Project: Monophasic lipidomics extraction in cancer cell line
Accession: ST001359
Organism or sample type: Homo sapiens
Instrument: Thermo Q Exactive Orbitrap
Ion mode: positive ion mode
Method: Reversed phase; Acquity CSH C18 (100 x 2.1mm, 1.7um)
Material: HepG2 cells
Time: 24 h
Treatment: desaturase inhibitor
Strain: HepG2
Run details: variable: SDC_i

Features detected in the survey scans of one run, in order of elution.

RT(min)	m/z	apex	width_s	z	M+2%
9.27	596.526	4.7e5	14	-	-
9.27	615.535	4.2e5	5	-	-
9.27	794.511	4.0e5	4	-	-
9.27	927.591	3.8e5	4	-	-
9.27	882.562	3.7e5	10	-	-
9.27	645.583	3.0e5	7	-	-
9.27	990.452	2.4e5	4	-	-
9.29	759.638	2.5e6	6	-	-
9.29	898.494	9.5e5	5	1	-
9.29	754.536	9.0e5	8	1	-
9.29	584.561	7.8e5	6	1	-
9.29	592.567	6.0e5	7	1	-
9.29	742.621	4.4e5	5	1	-
9.29	482.405	2.8e5	27	-	-
9.29	857.675	2.7e5	7	-	-
9.31	550.629	5.2e6	8	1	9
9.31	782.570	5.1e6	8	1	-
9.31	753.564	7.3e5	6	1	20
9.31	641.515	5.2e5	7	1	-
9.31	784.662	3.6e5	5	-	-
9.31	623.503	2.7e5	5	-	-
9.31	697.479	2.4e5	23	1	-
9.31	946.718	2.4e5	5	1	-
9.32	752.602	1.3e6	5	1	-
9.32	982.681	7.1e5	5	1	-
9.32	596.573	5.3e5	5	1	20
9.32	804.546	4.8e5	6	1	-
9.32	568.567	4.7e5	5	1	-
9.32	686.556	4.5e5	5	-	-
9.32	574.518	3.9e5	5	1	-
9.32	817.723	3.3e5	4	1	-
9.32	610.588	2.4e5	5	-	-
9.34	534.525	4.1e6	5	1	7
9.34	772.622	3.9e6	6	1	-
9.34	639.640	2.3e6	5	1	13
9.34	796.622	2.0e6	6	1	-
9.34	960.699	1.3e6	5	1	-
9.34	653.656	6.3e5	6	1	-
9.34	916.672	4.7e5	5	1	-
9.34	313.274	4.6e5	7	1	-
9.34	788.518	3.4e5	14	-	-
9.34	265.143	3.1e5	20	-	-
9.34	699.567	2.8e5	6	-	-
9.34	665.595	2.3e5	5	1	-
9.35	934.683	4.2e6	5	1	18
9.35	956.665	2.6e6	5	1	18
9.35	886.495	1.4e6	17	1	14
9.35	679.471	8.5e5	6	-	-
9.35	700.590	7.3e5	5	1	-
9.35	842.565	5.9e5	4	1	-
9.35	672.557	4.2e5	6	1	-
9.35	516.514	3.9e5	5	1	-
9.35	1104.431	3.5e5	9	1	-
9.35	908.476	2.8e5	7	1	-
9.35	1076.623	2.7e5	5	1	-
9.35	984.471	2.5e5	16	1	-
9.35	1098.413	2.4e5	16	1	-
9.35	962.525	2.2e5	4	1	-
9.35	714.605	2.0e5	4	-	-
9.36	663.497	3.6e6	6	1	13
9.36	541.539	1.2e6	6	-	-
9.36	827.664	4.3e5	4	1	-
9.36	621.630	3.6e5	4	1	-
9.36	742.637	2.4e5	3	1	-
9.36	303.226	2.3e5	9	-	-
9.36	728.522	2.1e5	3	-	-
9.37	822.637	1.2e6	6	1	-
9.37	728.621	8.9e5	5	1	-
9.37	732.591	8.8e5	6	1	-
9.37	686.568	8.0e5	9	1	13
9.37	627.641	5.9e5	5	-	-
9.37	355.288	2.2e5	23	-	-
9.37	274.274	2.1e5	20	-	-
9.38	827.633	2.9e6	15	-	-
9.38	366.264	2.4e6	24	1	-
9.38	492.405	5.6e5	19	1	-
9.38	452.844	3.9e5	14	-	-
9.38	474.826	3.0e5	10	-	-
9.38	864.576	2.7e5	9	1	-
9.38	572.803	1.9e5	11	-	-
9.38	301.141	9.9e5	21	1	-
9.38	382.866	5.3e5	10	-	-
9.38	564.535	4.7e5	5	1	-
9.38	430.862	2.5e5	10	-	-
9.38	614.485	2.4e5	21	1	-
9.38	597.528	1.9e5	13	-	-
9.39	478.389	1.5e6	17	1	-
9.39	816.547	1.5e6	4	1	18
9.39	689.512	9.8e5	5	1	18
9.39	1052.693	8.4e5	5	1	29
9.39	582.546	5.6e5	5	1	-
9.39	262.907	4.7e5	13	-	-
9.39	936.510	4.4e5	4	1	-
9.39	754.635	3.7e5	3	1	-
9.39	847.690	3.5e5	5	1	-
9.39	373.912	2.9e5	16	-	-
9.39	392.942	2.7e5	14	-	-
9.39	934.640	2.6e5	5	1	-
9.39	705.485	2.4e5	6	1	-
9.39	994.718	2.4e5	5	-	-
9.39	726.607	2.1e5	6	-	-
9.39	335.992	2.0e5	15	-	-
9.40	826.631	5.7e6	14	-	-
9.40	684.557	4.9e6	6	1	-
9.40	842.593	9.9e5	22	1	-
9.40	380.280	8.0e5	17	1	-
9.40	828.637	8.0e5	13	1	-
9.40	972.736	5.2e5	4	1	-
9.40	566.551	5.2e5	15	1	-
9.40	711.567	4.7e5	6	1	-
9.40	753.548	3.9e5	3	-	-
9.40	613.481	3.7e5	7	-	-
9.40	846.601	3.3e5	6	-	-
9.40	329.005	2.3e5	20	-	-
9.40	1096.656	2.2e5	3	1	-
9.40	782.605	2.2e5	5	1	-
9.40	1010.490	2.1e5	8	-	-
9.42	792.552	5.4e6	8	1	-
9.42	608.525	1.4e6	7	1	11
9.42	773.654	1.3e6	5	-	-
9.42	888.647	1.3e6	5	1	-
9.42	912.509	1.2e6	8	1	15
9.42	857.672	4.7e5	3	1	-
9.42	808.525	4.3e5	8	1	-
9.42	629.553	3.6e5	9	1	-
9.42	1130.449	2.7e5	8	1	-
9.42	934.491	2.5e5	8	-	-
9.42	1102.446	2.4e5	7	1	-
9.42	1124.427	2.0e5	8	-	-
9.44	747.638	5.3e6	5	1	13
9.44	1026.676	3.4e6	5	1	23
9.44	946.719	1.8e6	5	1	22
9.44	968.700	9.0e5	4	1	17
9.44	986.713	6.6e5	5	1	-
9.44	1070.640	6.2e5	5	1	22
9.44	1072.307	6.1e5	5	1	101
9.44	878.661	4.5e5	5	1	-
9.44	868.608	3.1e5	12	1	-
9.44	1152.744	2.9e5	6	1	-
9.44	948.656	2.8e5	5	1	-
9.44	782.646	2.5e5	5	-	-
9.44	1004.467	2.1e5	7	-	-
9.45	862.631	3.2e6	5	1	-
9.45	742.620	1.4e6	5	1	-
9.45	954.557	1.2e6	5	1	18
9.45	1048.658	5.2e5	5	1	26
9.45	1144.497	3.9e5	5	1	-
9.45	811.996	3.8e5	5	2	-
9.45	824.109	3.7e5	3	-	-
9.45	943.745	3.0e5	4	1	-
9.45	814.222	3.0e5	4	-	-
9.45	770.512	2.8e5	6	-	-
9.45	817.628	2.6e5	4	-	-
9.45	1008.699	2.6e5	6	1	-
9.45	867.593	2.3e5	5	-	-
9.45	928.710	2.0e5	4	-	-
9.45	724.611	2.0e5	4	1	-
9.46	932.575	2.9e6	5	1	17
9.46	754.536	2.3e6	6	1	-
9.46	758.606	1.2e6	7	1	-
9.46	702.543	9.2e5	6	1	11
9.46	856.652	8.2e5	4	-	-
9.46	925.673	7.3e5	5	1	17
9.46	850.569	7.0e5	5	1	32
9.46	899.723	6.5e5	5	1	18
9.46	884.620	6.5e5	4	1	-
9.46	860.611	6.4e5	5	1	-
9.46	870.670	5.7e5	5	1	-
9.46	1052.535	4.2e5	5	1	-
9.46	913.736	4.2e5	4	1	-
9.46	607.568	3.4e5	5	1	-
9.46	889.576	3.2e5	4	1	-
9.46	591.533	2.7e5	7	1	-
9.46	776.515	2.3e5	3	-	-
9.46	1082.703	2.3e5	3	-	-
9.47	758.570	5.4e6	10	1	-
9.47	752.560	2.9e6	4	1	9
9.47	774.652	7.0e5	7	1	-
9.47	960.696	6.6e5	5	1	23
9.47	874.493	5.6e5	6	1	-
9.47	578.552	3.0e5	5	1	-
9.47	1172.493	2.8e5	4	1	-
9.47	982.681	2.8e5	4	1	-
9.47	1150.511	2.8e5	4	1	-
9.47	958.595	2.7e5	4	-	-
9.47	779.565	2.4e5	7	-	-
9.48	910.637	1.7e6	6	1	16
9.48	554.551	1.3e6	4	1	-
9.48	633.581	8.1e5	5	1	-
9.48	915.594	7.5e5	4	1	-
9.48	778.573	5.4e5	3	-	-
9.48	893.613	4.1e5	4	1	-
9.48	424.363	3.3e5	19	1	-
9.48	774.542	3.2e5	3	-	-
9.48	622.542	2.7e5	7	1	-
9.48	300.145	2.1e5	19	-	-
9.48	820.623	2.0e5	4	-	-
9.48	641.654	1.9e5	3	-	-
9.49	782.569	2.6e6	6	1	-
9.49	780.549	6.1e5	8	1	-
9.49	798.635	4.9e5	9	1	-
9.49	886.490	3.5e5	4	-	-
9.49	734.606	3.3e5	5	1	-
9.49	804.546	2.9e5	2	-	-
9.49	639.498	2.7e5	4	1	-
9.49	1121.996	2.6e5	25	-	-
9.51	1070.702	3.9e5	3	-	-
9.51	413.267	3.1e5	20	-	-
9.53	807.632	1.8e6	5	1	-
9.53	806.633	9.6e5	4	-	-
9.53	875.660	9.0e5	4	1	-
9.53	820.650	8.8e5	4	1	-
9.53	1094.481	6.1e5	3	-	-
9.53	728.557	5.3e5	6	-	-
9.53	579.439	3.6e5	4	-	-
9.55	563.464	2.4e6	6	1	-
9.55	800.558	2.0e6	5	1	-
9.55	904.538	1.6e6	4	1	-
9.55	890.660	1.6e6	9	-	-
9.55	944.705	1.5e6	5	1	-
9.55	849.700	1.0e6	4	-	-
9.55	863.725	7.0e5	4	-	-
9.55	852.641	6.6e5	9	-	-
9.55	893.736	6.4e5	4	-	-
9.56	781.620	4.6e6	6	1	12
9.56	940.669	1.6e6	6	1	-
9.56	684.203	1.6e6	6	1	36
9.56	285.242	1.3e6	6	1	-
9.56	879.592	1.1e6	6	1	-
9.56	787.106	7.2e5	6	-	-
9.56	541.483	5.1e5	4	-	-
9.56	687.201	4.7e5	5	-	-
9.58	817.675	5.3e5	7	-	-
9.58	797.621	4.6e5	6	-	-
9.61	666.639	9.2e5	10	1	-
9.61	1028.530	6.1e5	5	-	-
9.62	549.488	4.9e6	13	1	13
9.62	634.541	4.4e6	7	1	9
9.62	789.213	1.9e6	6	-	-
9.62	889.739	1.3e6	8	1	-
9.62	930.552	1.3e6	7	1	-
9.62	901.672	1.2e6	10	-	-
9.62	934.595	1.1e6	7	-	-
9.62	1194.412	9.2e5	3	-	-
9.62	1120.493	7.1e5	6	-	-
9.62	1193.412	6.4e5	3	-	-
9.62	1022.516	5.2e5	8	-	-
9.62	852.588	5.1e5	6	-	-
9.62	903.753	5.0e5	5	-	-
9.63	826.569	3.2e6	8	1	18
9.63	788.035	3.1e6	10	1	17
9.63	799.607	2.4e6	7	2	-
9.63	875.718	1.9e6	8	1	-
9.63	1056.687	1.5e6	5	1	-
9.63	919.743	1.2e6	8	1	-
9.63	916.675	1.0e6	10	1	-
9.63	846.670	9.6e5	12	1	-
9.63	815.695	7.6e5	4	-	-
9.63	811.098	6.9e5	6	-	-
9.63	789.760	5.7e5	8	-	-
9.63	853.651	5.0e5	14	-	-
9.65	892.602	2.1e6	10	1	-
9.65	832.657	1.1e6	10	-	-
9.65	833.648	9.8e5	8	1	-
9.65	976.726	7.5e5	5	-	-
9.65	905.732	6.5e5	8	-	-
9.67	846.600	1.4e6	6	1	-
9.67	554.551	1.2e6	5	1	-
9.67	798.642	1.0e6	12	-	-
9.69	660.557	5.3e6	6	1	11
9.69	820.582	2.9e6	5	1	-
9.69	864.645	2.8e6	9	-	-
9.69	772.628	2.4e6	5	1	-
9.69	936.653	2.1e6	6	1	-
9.69	945.703	9.1e5	4	-	-
9.69	807.630	8.0e5	5	-	-
9.69	936.698	7.5e5	4	-	-
9.69	659.595	7.0e5	5	1	-
9.69	524.540	5.3e5	3	-	-
9.69	740.559	4.1e5	4	-	-
9.71	629.551	4.2e6	4	1	-
9.71	575.503	3.7e6	14	1	-
9.71	857.672	3.4e6	5	1	15
9.71	694.538	1.9e6	22	1	10
9.71	871.690	1.5e6	5	1	-
9.71	311.258	1.2e6	12	1	-
9.71	696.650	8.2e5	7	1	-
9.71	629.501	6.3e5	6	-	-
9.71	828.641	5.4e5	6	-	-
9.71	613.549	4.3e5	4	-	-
9.71	1028.688	4.1e5	4	-	-
9.72	808.522	1.5e6	5	1	-
9.72	686.571	1.2e6	5	1	-
9.72	339.289	9.7e5	19	-	-
9.72	1004.466	4.7e5	5	-	-
9.72	665.513	4.6e5	5	-	-
9.72	706.539	4.0e5	19	-	-
9.72	818.563	3.7e5	6	-	-
9.72	681.483	3.6e5	5	-	-
9.72	594.516	2.8e5	4	-	-
9.72	885.705	2.8e5	4	-	-
9.72	906.492	2.7e5	5	-	-
9.74	912.509	2.3e6	6	1	-
9.74	890.662	2.0e6	6	1	-
9.74	814.530	8.5e5	6	1	-
9.74	815.554	7.1e5	6	-	-
9.74	1102.448	4.3e5	4	-	-
9.74	551.494	4.1e5	6	-	-
9.74	664.457	3.5e5	30	-	-
9.74	815.738	2.6e5	5	-	-
9.74	700.572	2.5e5	9	-	-
9.76	836.614	3.9e6	15	1	-
9.76	822.599	3.2e6	6	1	-
9.76	1155.970	1.6e6	5	1	29
9.76	934.591	1.5e6	6	1	-
9.76	974.713	1.4e6	5	1	-
9.76	605.455	1.1e6	6	1	-
9.76	764.576	8.5e5	93	-	-
9.76	824.658	7.7e5	5	1	-
9.76	996.694	7.4e5	4	1	-
9.76	567.499	5.8e5	6	1	-
9.76	815.571	5.6e5	5	-	-
9.76	778.581	4.5e5	7	1	-
9.76	934.490	4.0e5	4	-	-
9.76	862.630	3.8e5	12	1	-
9.76	1130.446	3.6e5	4	-	-
9.76	606.583	2.9e5	5	-	-
9.76	901.739	2.4e5	4	-	-
9.76	587.535	2.4e5	8	-	-
9.76	584.475	2.1e5	8	-	-
9.78	313.274	2.1e6	12	1	-
9.78	1155.023	1.5e6	5	1	30
9.78	750.560	1.3e6	117	-	-
9.78	1181.986	8.3e5	7	1	37
9.78	956.572	5.8e5	5	1	-
9.78	626.573	4.7e5	5	-	-
9.78	699.493	4.5e5	8	1	-
9.78	654.604	4.0e5	5	1	-
9.78	709.440	3.4e5	5	-	-
9.78	637.661	3.2e5	4	-	-
9.78	725.511	2.4e5	9	-	-
9.79	667.671	3.7e6	5	1	10
9.79	1132.095	2.8e6	5	1	37
9.79	742.536	2.6e6	5	1	-
9.79	1154.076	1.2e6	5	1	25
9.79	679.610	1.1e6	5	1	19
9.79	862.494	7.0e5	5	1	-
9.79	948.698	5.8e5	6	1	25
9.79	780.551	5.0e5	5	1	-
9.79	382.866	4.6e5	6	-	-
9.79	262.907	4.1e5	6	-	-
9.79	625.626	3.9e5	5	-	-
9.79	970.678	3.1e5	5	1	-
9.79	697.683	2.8e5	6	1	-
9.79	672.556	2.7e5	7	1	-
9.81	610.587	4.2e6	6	1	9
9.81	624.604	1.5e6	6	1	-
9.81	846.637	1.2e6	7	1	-
9.81	639.640	8.9e5	5	1	-
9.81	604.507	5.6e5	5	1	-
9.81	530.530	5.1e5	5	1	-
9.81	896.575	4.8e5	7	1	-
9.81	765.579	4.2e5	103	-	-
9.81	962.669	3.4e5	4	1	-
9.81	683.667	3.0e5	5	1	-
9.81	735.456	2.9e5	7	1	-
9.81	264.269	2.5e5	5	-	-
9.82	1181.040	1.4e6	6	1	32
9.82	751.563	6.9e5	128	-	-
9.82	579.535	6.8e5	17	1	-
9.82	652.589	4.4e5	8	1	-
9.82	474.826	2.6e5	6	-	-
9.82	982.717	2.0e5	3	-	-
9.84	631.470	1.4e6	6	1	12
9.84	1040.691	7.3e5	5	1	27
9.84	593.514	6.2e5	13	-	-
9.84	910.491	5.5e5	10	1	-
9.84	960.734	4.8e5	5	1	-
9.84	822.636	4.5e5	6	1	-
9.84	1028.721	4.3e5	4	1	-
9.84	537.488	4.0e5	7	1	-
9.84	1100.430	3.8e5	9	1	-
9.84	577.481	3.3e5	7	1	-
9.84	577.510	3.3e5	12	-	-
9.84	624.558	3.2e5	6	1	-
9.84	327.008	2.9e5	126	-	-
9.84	829.680	2.2e5	8	-	-
9.84	1122.413	2.1e5	10	-	-
9.84	1008.471	2.0e5	10	-	-
9.84	773.653	5.7e6	5	1	13
9.84	888.510	2.4e6	9	1	18
9.84	796.621	1.4e6	5	1	-
9.84	1006.740	7.9e5	5	1	-
9.84	572.525	7.5e5	5	1	-
9.84	337.274	6.6e5	5	1	-
9.84	600.520	3.9e5	12	-	-
9.84	946.719	3.5e5	5	1	-
9.84	837.684	3.3e5	5	1	-
9.84	639.573	3.1e5	10	-	-
9.84	754.574	2.6e5	5	-	-
